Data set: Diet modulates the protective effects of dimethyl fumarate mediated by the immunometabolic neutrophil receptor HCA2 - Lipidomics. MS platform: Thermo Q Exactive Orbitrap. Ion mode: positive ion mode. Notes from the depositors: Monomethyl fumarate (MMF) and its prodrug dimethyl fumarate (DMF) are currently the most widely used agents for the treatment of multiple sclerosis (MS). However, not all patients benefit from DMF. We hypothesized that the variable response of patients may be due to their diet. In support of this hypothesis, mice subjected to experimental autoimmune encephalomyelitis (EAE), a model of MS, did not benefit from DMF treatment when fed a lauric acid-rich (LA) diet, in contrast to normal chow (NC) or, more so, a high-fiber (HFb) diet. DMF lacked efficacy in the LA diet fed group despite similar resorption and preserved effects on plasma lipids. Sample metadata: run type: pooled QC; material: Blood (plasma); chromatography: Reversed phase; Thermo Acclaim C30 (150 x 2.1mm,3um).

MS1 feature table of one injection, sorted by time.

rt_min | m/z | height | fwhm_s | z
22.30 | 1066.9758 | 9.2e5 | 11 | -
22.30 | 911.8425 | 9.0e5 | 9 | 1
22.30 | 633.6177 | 7.7e5 | 14 | -
22.30 | 958.9191 | 6.6e5 | 14 | 1
22.30 | 1987.8805 | 6.5e5 | 11 | -
22.30 | 937.8583 | 4.5e5 | 14 | 1
22.30 | 661.6505 | 3.0e5 | 25 | -
22.30 | 930.8492 | 2.7e5 | 20 | 1
22.35 | 1263.1912 | 1.0e7 | 8 | 1
22.35 | 670.6510 | 7.7e6 | 11 | 1
22.35 | 675.6063 | 4.0e6 | 11 | 1
22.35 | 1343.2385 | 2.8e6 | 17 | 1
22.35 | 888.8772 | 1.2e6 | 14 | 1
22.35 | 607.6035 | 1.1e6 | 11 | -
22.35 | 932.9036 | 1.1e6 | 14 | 1
22.35 | 880.8721 | 1.0e6 | 11 | 1
22.35 | 885.8267 | 7.6e5 | 11 | -
22.35 | 996.9336 | 6.7e5 | 20 | 1
22.35 | 635.6350 | 5.7e5 | 11 | -
22.35 | 2000.7949 | 5.2e5 | 11 | 1
22.35 | 1054.9761 | 5.0e5 | 11 | 1
22.35 | 905.8366 | 4.8e5 | 26 | -
22.35 | 716.6344 | 4.6e5 | 17 | -
22.35 | 1092.9916 | 2.9e5 | 14 | 1
22.35 | 649.5939 | 2.7e5 | 17 | -
22.35 | 823.5161 | 2.5e5 | 71 | -
22.40 | 946.9196 | 6.7e6 | 14 | 1
22.40 | 976.9290 | 4.0e6 | 11 | 1
22.40 | 972.9350 | 2.8e6 | 14 | 1
22.40 | 950.9137 | 2.5e6 | 14 | 1
22.40 | 1002.9447 | 2.3e6 | 14 | 1
22.40 | 673.6513 | 1.6e6 | 17 | 1
22.40 | 862.8609 | 1.4e6 | 17 | 1
22.40 | 1028.9604 | 1.1e6 | 14 | 1
22.40 | 1338.2883 | 9.0e5 | 11 | 1
22.40 | 981.8845 | 9.0e5 | 17 | 1
22.40 | 1080.9963 | 7.8e5 | 9 | -
22.40 | 867.8165 | 7.2e5 | 20 | 1
22.40 | 1994.8519 | 6.2e5 | 14 | -
22.40 | 929.8918 | 6.2e5 | 11 | -
22.40 | 955.8655 | 5.4e5 | 26 | 1
22.40 | 1007.9006 | 5.2e5 | 17 | 1
22.40 | 920.8490 | 4.7e5 | 30 | -
22.40 | 893.8323 | 4.0e5 | 11 | 1
22.40 | 1578.4736 | 3.4e5 | 17 | -
22.44 | 920.9046 | 9.6e6 | 11 | 1
22.44 | 925.8596 | 7.2e6 | 14 | 1
22.44 | 647.6358 | 5.6e6 | 14 | 1
22.44 | 951.8752 | 3.5e6 | 17 | 1
22.44 | 977.8901 | 1.4e6 | 17 | 1
22.44 | 903.8785 | 8.8e5 | 17 | 1
22.44 | 675.6660 | 8.3e5 | 14 | 1
22.44 | 836.8458 | 6.9e5 | 11 | 1
22.44 | 841.8002 | 4.2e5 | 11 | -
22.44 | 1119.0094 | 3.9e5 | 8 | 1
22.49 | 899.8445 | 4.8e6 | 13 | 1
22.49 | 894.8898 | 4.5e6 | 13 | 1
22.49 | 622.6240 | 2.9e6 | 11 | -
22.49 | 1068.9948 | 1.1e6 | 15 | 1
22.49 | 650.6558 | 8.0e5 | 13 | -
22.49 | 876.8749 | 3.3e5 | 10 | -
22.49 | 580.5402 | 2.8e5 | 11 | -
22.49 | 1323.1849 | 2.8e5 | 18 | -
22.49 | 878.8675 | 2.5e5 | 8 | -
22.53 | 990.9479 | 6.0e6 | 12 | 1
22.53 | 1016.9632 | 3.6e6 | 15 | 1
22.53 | 995.9031 | 2.0e6 | 12 | 1
22.53 | 1095.0113 | 1.9e6 | 12 | 1
22.53 | 1042.9791 | 1.7e6 | 15 | 1
22.53 | 1021.9187 | 1.1e6 | 15 | 1
22.53 | 1047.9341 | 5.8e5 | 12 | 1
22.53 | 1320.1661 | 4.2e5 | 15 | 1
22.53 | 1073.9504 | 3.3e5 | 15 | 1
22.53 | 960.9381 | 3.1e5 | 14 | 1
22.53 | 972.8827 | 2.5e5 | 9 | 1
22.58 | 965.9358 | 1.4e6 | 11 | 1
22.58 | 969.8884 | 7.3e5 | 11 | 1
22.58 | 1099.9672 | 6.9e5 | 11 | 1
22.58 | 925.8070 | 2.8e5 | 24 | -
22.61 | 934.9220 | 6.1e5 | 12 | 1
22.61 | 939.8772 | 5.5e5 | 12 | 1
22.64 | 1331.2580 | 3.2e6 | 9 | 1
22.64 | 1030.9799 | 7.6e5 | 16 | 1
22.64 | 1336.2111 | 6.4e5 | 10 | 1
22.64 | 1083.0133 | 6.0e5 | 10 | 1
22.64 | 913.8620 | 4.6e5 | 10 | 1
22.64 | 908.9067 | 4.2e5 | 10 | 1
22.64 | 1035.9355 | 2.8e5 | 16 | 1
22.64 | 1087.9672 | 2.6e5 | 10 | 1
22.67 | 1004.9638 | 9.7e5 | 13 | 1
22.67 | 1056.9957 | 6.5e5 | 11 | 1
22.67 | 1121.0271 | 3.7e5 | 14 | 1
22.67 | 1009.9193 | 3.5e5 | 13 | 1
22.67 | 890.8958 | 2.9e5 | 14 | 1
22.70 | 974.9537 | 1.2e6 | 16 | 1
22.70 | 979.9084 | 8.8e5 | 16 | 1
22.70 | 1109.0279 | 7.1e5 | 9 | 1
22.70 | 1113.9828 | 2.7e5 | 9 | 1
22.72 | 1000.9688 | 3.6e5 | 16 | 1
22.72 | 979.9528 | 3.3e5 | 13 | 1
22.74 | 948.9377 | 2.3e6 | 11 | 1
22.74 | 675.6685 | 9.5e5 | 12 | 1
22.74 | 1147.0429 | 3.5e5 | 11 | 1
22.77 | 953.8927 | 2.3e6 | 11 | 1
22.79 | 1044.9959 | 2.2e6 | 11 | 1
22.79 | 1097.0272 | 2.0e6 | 9 | 1
22.79 | 649.6530 | 1.8e6 | 9 | 1
22.79 | 922.9218 | 1.6e6 | 10 | 1
22.79 | 1049.9511 | 8.2e5 | 11 | 1
22.79 | 1101.9825 | 7.8e5 | 9 | 1
22.82 | 1018.9803 | 2.2e6 | 11 | 1
22.82 | 1071.0116 | 1.9e6 | 11 | 1
22.82 | 927.8767 | 1.8e6 | 10 | 1
22.82 | 1023.9351 | 8.2e5 | 11 | 1
22.82 | 1075.9664 | 7.1e5 | 11 | 1
22.82 | 677.6839 | 3.9e5 | 10 | 1
22.85 | 1123.0429 | 1.6e6 | 11 | 1
22.85 | 1127.9981 | 6.9e5 | 9 | 1
22.88 | 992.9638 | 7.3e5 | 11 | 1
22.88 | 927.8212 | 2.7e5 | 11 | 1
22.94 | 1111.0436 | 7.6e5 | 10 | 1
22.94 | 1059.0121 | 5.7e5 | 12 | 1
22.94 | 1399.3212 | 4.1e5 | 9 | 1
22.94 | 1115.9990 | 3.3e5 | 10 | 1
22.97 | 1085.0280 | 7.4e5 | 11 | 1
22.97 | 1032.9962 | 4.4e5 | 11 | 1
22.97 | 1089.9831 | 3.0e5 | 11 | 1
22.97 | 1149.0588 | 2.6e5 | 13 | 1
23.07 | 976.9698 | 5.7e5 | 11 | 1
23.07 | 981.9246 | 5.6e5 | 11 | 1
23.10 | 1125.0596 | 1.8e6 | 9 | 1
23.10 | 1073.0284 | 1.8e6 | 11 | 1
23.10 | 1130.0146 | 8.1e5 | 9 | 1
23.10 | 1077.9838 | 7.7e5 | 11 | 1
23.12 | 1099.0440 | 1.8e6 | 12 | 1
23.12 | 1103.9989 | 8.1e5 | 14 | 1
23.12 | 677.6853 | 4.2e5 | 9 | 1
23.14 | 1047.0122 | 9.7e5 | 10 | 1
23.14 | 955.9082 | 5.6e5 | 10 | 1
23.14 | 950.9538 | 4.9e5 | 10 | 1
23.14 | 316.1885 | 4.4e5 | 873 | -
23.14 | 1051.9676 | 3.9e5 | 11 | 1
23.17 | 1151.0747 | 3.5e5 | 11 | 1
23.20 | 1020.9961 | 4.4e5 | 12 | 1
23.20 | 1114.0631 | 3.2e5 | 13 | 1
23.26 | 1087.0441 | 4.7e5 | 11 | 1
23.28 | 1113.0596 | 3.8e5 | 13 | -
23.38 | 1127.0756 | 1.1e6 | 12 | 1
23.38 | 1132.0304 | 5.2e5 | 13 | 1
23.41 | 1101.0599 | 1.3e6 | 9 | 1
23.41 | 1106.0150 | 6.2e5 | 9 | 1
23.43 | 1153.0907 | 4.2e5 | 10 | 1
23.46 | 1075.0438 | 4.1e5 | 12 | 1
23.76 | 1155.1061 | 3.4e5 | 13 | 1
23.78 | 1129.0902 | 4.2e5 | 10 | 1
24.26 | 671.5767 | 3.2e5 | 6 | 1
25.35 | 874.7881 | 4.7e5 | 6 | 1
25.35 | 898.7889 | 3.6e5 | 6 | 1
25.35 | 872.7728 | 3.2e5 | 6 | 1
25.35 | 900.8036 | 3.0e5 | 6 | 1
25.37 | 1501.4207 | 5.1e5 | 10 | 1
25.37 | 1506.3746 | 2.5e5 | 10 | 1
25.92 | 1529.4521 | 3.4e5 | 11 | 1
25.94 | 1569.4834 | 2.7e5 | 11 | 1
28.96 | 874.7860 | 7.3e5 | 6 | 1
28.96 | 876.8014 | 6.6e5 | 6 | 1
28.96 | 695.5742 | 6.5e5 | 6 | 1
28.96 | 900.8022 | 4.7e5 | 6 | 1
28.96 | 898.7874 | 4.2e5 | 6 | 1
28.96 | 872.7709 | 3.5e5 | 6 | -
28.96 | 848.7707 | 2.9e5 | 6 | 1
28.96 | 671.5740 | 2.9e5 | 6 | -
28.96 | 879.7417 | 2.7e5 | 6 | 1
28.96 | 881.7579 | 2.7e5 | 6 | 1
28.96 | 786.6017 | 2.6e5 | 6 | 1
28.96 | 758.5701 | 2.5e5 | 6 | 1
34.04 | 876.8012 | 2.7e5 | 5 | 1
34.04 | 695.5741 | 2.6e5 | 5 | -
36.26 | 492.4960 | 5.2e5 | 436 | -
36.26 | 552.5536 | 5.1e5 | 413 | -
36.26 | 608.6162 | 3.0e5 | 397 | -
36.26 | 520.5274 | 2.6e5 | 399 | -
36.35 | 464.4647 | 5.7e5 | 446 | -
36.35 | 524.5224 | 4.5e5 | 430 | 1
36.37 | 580.5849 | 3.6e5 | 426 | -
36.71 | 920.8397 | 8.3e5 | 8 | 1
36.71 | 852.8523 | 8.3e5 | 8 | 1
36.71 | 988.8274 | 8.2e5 | 8 | -
36.71 | 256.2990 | 8.1e5 | 10 | 1
36.71 | 716.8775 | 7.8e5 | 8 | 1
36.71 | 634.8748 | 7.7e5 | 10 | 1
36.71 | 702.8624 | 7.5e5 | 10 | 1
36.71 | 784.8648 | 7.4e5 | 8 | -
36.71 | 648.8903 | 7.2e5 | 8 | 1
36.71 | 838.8367 | 6.7e5 | 10 | -
36.71 | 580.9031 | 6.5e5 | 10 | 1
36.71 | 974.8114 | 6.3e5 | 8 | -
36.71 | 1056.8148 | 6.2e5 | 8 | 1
36.71 | 770.8495 | 6.2e5 | 10 | 1
36.71 | 906.8240 | 6.0e5 | 10 | 1
